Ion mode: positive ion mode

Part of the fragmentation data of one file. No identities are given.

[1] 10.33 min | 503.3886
503.3885 [1000]

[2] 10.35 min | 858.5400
858.5400 [1000]

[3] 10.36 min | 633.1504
633.1505 [1000]

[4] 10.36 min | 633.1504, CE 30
68.9707 [12] 86.9770 [12] 146.8913 [12] 193.2120 [12] 290.7451 [12] 301.0594 [12] 313.3122 [12] 517.8154 [13] 518.9658 [14] 633.1502 [1000]

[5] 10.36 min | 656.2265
656.2265 [1000]

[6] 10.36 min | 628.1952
628.1954 [1000]

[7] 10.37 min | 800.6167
800.6166 [1000]

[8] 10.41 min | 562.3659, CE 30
57.0705 [216] 86.0677 [206] 293.0565 [275] 349.1192 [371] 405.1815 [644] 461.2427 [275] 461.2454 [368] 517.3057 [1000] 517.3075 [751] 562.3642 [354]

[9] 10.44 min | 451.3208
451.3208 [1000]

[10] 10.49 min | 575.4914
575.4915 [1000]

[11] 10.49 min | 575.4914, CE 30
68.9674 [51] 81.0705 [69] 85.1017 [67] 95.0860 [56] 185.0725 [49] 185.9969 [54] 209.2086 [49] 523.9605 [52] 551.6913 [56] 575.4915 [1000]

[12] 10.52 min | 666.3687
666.3687 [1000]

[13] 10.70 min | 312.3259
312.3260 [1000]

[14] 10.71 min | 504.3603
504.3604 [1000]

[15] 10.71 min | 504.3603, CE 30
57.0706 [201] 209.2016 [157] 235.0518 [645] 291.1142 [539] 347.1747 [154] 347.1768 [1000] 403.2391 [429] 459.2995 [133] 459.3018 [699] 504.3598 [877]

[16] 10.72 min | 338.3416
338.3417 [1000]

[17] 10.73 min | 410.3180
410.3180 [1000]

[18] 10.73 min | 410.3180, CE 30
57.0706 [92] 167.9312 [38] 215.8516 [42] 227.1065 [157] 283.1695 [445] 298.1923 [45] 339.2317 [883] 354.2557 [331] 395.2943 [519] 410.3180 [1000]

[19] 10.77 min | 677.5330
677.5329 [1000]

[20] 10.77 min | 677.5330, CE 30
78.0142 [73] 185.2098 [70] 197.9799 [72] 330.7076 [85] 408.4181 [69] 436.2640 [75] 495.2375 [85] 561.3078 [75] 594.2944 [81] 677.5336 [1000]

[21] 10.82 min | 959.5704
959.5704 [1000]

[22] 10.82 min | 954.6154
954.6151 [1000]

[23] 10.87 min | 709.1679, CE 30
383.1410 [63] 439.2032 [104] 495.2654 [171] 496.2690 [106] 551.3309 [72] 607.3920 [82] 608.3920 [72] 663.4545 [132] 664.4586 [197] 709.1680 [1000]

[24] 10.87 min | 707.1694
707.1693 [1000]

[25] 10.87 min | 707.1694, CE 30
73.0478 [20] 209.2026 [27] 209.2038 [29] 253.0168 [23] 382.7279 [21] 470.1975 [21] 479.5152 [21] 556.3384 [20] 590.6051 [20] 707.1688 [1000]

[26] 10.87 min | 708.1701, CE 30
57.0706 [42] 327.0777 [133] 383.1404 [178] 439.2030 [219] 495.2660 [383] 551.3282 [205] 607.3889 [126] 607.3917 [129] 663.4536 [492] 708.1698 [1000]

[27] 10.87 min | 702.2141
702.2142 [1000]

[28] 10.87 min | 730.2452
730.2451 [1000]

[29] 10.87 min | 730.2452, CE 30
193.1783 [875] 227.9792 [875] 307.9768 [864] 371.1016 [864] 375.9168 [890] 501.0000 [927] 589.5203 [867] 622.3483 [875] 677.4050 [873] 700.7846 [1000]

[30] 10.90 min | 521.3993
521.3993 [1000]

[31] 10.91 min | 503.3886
503.3886 [1000]

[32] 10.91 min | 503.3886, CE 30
79.9154 [41] 113.1551 [40] 163.2103 [44] 209.1998 [55] 209.2098 [45] 351.2319 [113] 374.2528 [42] 404.1184 [40] 448.0962 [39] 503.3880 [1000]

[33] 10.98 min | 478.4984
478.4984 [1000]

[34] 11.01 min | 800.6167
800.6165 [1000]

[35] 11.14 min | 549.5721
549.5721 [1000]

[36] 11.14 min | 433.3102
433.3102 [1000]

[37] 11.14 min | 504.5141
504.5141 [1000]

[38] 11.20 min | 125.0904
123.0795 [258] 123.0920 [218] 125.0903 [1000]

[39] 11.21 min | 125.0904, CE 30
50.0198 [31] 51.9113 [32] 83.0606 [42] 84.0643 [61] 103.9690 [31] 112.9614 [34] 125.0903 [1000]

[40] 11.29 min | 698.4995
698.4995 [1000]

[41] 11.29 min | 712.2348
712.2347 [1000]

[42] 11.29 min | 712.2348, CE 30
209.2013 [748] 209.2028 [858] 209.2048 [1000] 218.9787 [607] 440.2621 [611] 573.6574 [602] 653.6837 [617] 681.9449 [675] 695.6644 [646] 712.2331 [902]

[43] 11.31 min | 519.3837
519.3836 [1000]

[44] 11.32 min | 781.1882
781.1883 [1000]

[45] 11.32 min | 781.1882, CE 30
170.9069 [55] 194.2382 [56] 536.6356 [57] 607.7517 [53] 617.8785 [55] 644.2462 [54] 681.8243 [54] 740.6542 [57] 774.9034 [56] 781.1877 [1000]

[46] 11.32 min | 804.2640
804.2642 [1000]

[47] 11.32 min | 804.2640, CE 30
91.9926 [888] 116.1445 [884] 184.8628 [875] 194.1001 [867] 321.6721 [868] 330.3344 [865] 333.2637 [984] 575.1750 [955] 586.7097 [908] 591.5823 [1000]

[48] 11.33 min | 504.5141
504.5141 [1000]

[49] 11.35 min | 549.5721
549.5721 [1000]

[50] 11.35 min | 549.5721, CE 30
56.0584 [125] 95.0859 [156] 137.1610 [135] 173.1860 [133] 205.1947 [128] 266.2846 [317] 424.5206 [129] 469.2333 [130] 504.5140 [1000] 537.9016 [140]

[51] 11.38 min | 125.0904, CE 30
83.0610 [95] 84.0643 [65] 115.8581 [48] 125.0904 [1000]

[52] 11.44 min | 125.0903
123.0795 [274] 125.0903 [1000]

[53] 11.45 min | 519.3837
519.3837 [1000]

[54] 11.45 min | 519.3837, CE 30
95.0860 [56] 209.2043 [103] 339.2314 [85] 342.7546 [54] 407.2952 [80] 462.2780 [54] 491.3888 [366] 501.3712 [177] 508.1512 [54] 519.3840 [1000]

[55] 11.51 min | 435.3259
435.3260 [1000]

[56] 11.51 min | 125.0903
123.0796 [334] 125.0902 [1000]

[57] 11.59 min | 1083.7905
1083.7903 [1000]

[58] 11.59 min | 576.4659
576.4659 [1000]

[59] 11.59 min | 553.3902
553.3903 [1000]

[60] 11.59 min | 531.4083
531.4082 [1000]
